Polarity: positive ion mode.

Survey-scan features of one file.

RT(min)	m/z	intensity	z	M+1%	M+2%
7.63	683.469	6.0e1	-	-	-
7.63	720.398	5.4e1	1	63	-
7.63	389.160	4.7e1	-	-	-
7.63	135.116	4.3e1	-	-	-
7.63	171.101	3.0e1	-	-	-
7.63	151.110	2.9e1	-	-	-
7.63	607.451	2.9e1	-	-	-
7.63	131.087	1.3e1	-	-	-
7.63	1103.571	1.3e1	-	-	-
7.64	133.101	4.1e1	-	-	-
7.65	601.325	5.8e1	-	-	-
7.66	111.981	2.0e1	-	-	-
7.66	270.089	1.9e1	-	-	-
7.68	267.108	2.3e1	-	-	-
7.68	280.093	2.2e1	-	-	-
7.69	105.073	1.9e1	-	-	-
7.70	309.105	2.6e1	-	-	-
7.70	115.961	2.2e1	-	-	-
7.71	273.082	5.0e1	-	-	-
7.71	119.087	3.7e1	-	-	-
7.71	487.233	3.5e1	-	-	-
7.71	750.306	2.9e1	-	-	-
7.72	268.081	4.6e1	-	-	-
7.72	137.133	4.1e1	-	-	-
7.72	453.274	3.7e1	-	-	-
7.73	121.101	2.7e1	-	-	-
7.73	105.069	2.1e1	-	-	-
7.73	536.143	1.8e1	-	-	-
7.73	958.253	1.2e1	-	-	-
7.78	128.953	6.1e1	-	-	-
7.78	112.957	1.7e1	-	-	-
7.78	185.985	1.4e1	-	-	-
7.80	201.003	2.4e1	-	-	-
7.81	111.985	2.5e1	-	-	-
7.81	111.518	1.3e1	-	-	-
7.82	241.884	2.9e1	-	-	-
7.82	156.965	1.6e1	-	-	-
7.83	111.981	2.7e1	-	-	-
7.83	169.977	2.1e1	-	-	-
7.83	145.936	1.3e1	-	-	-
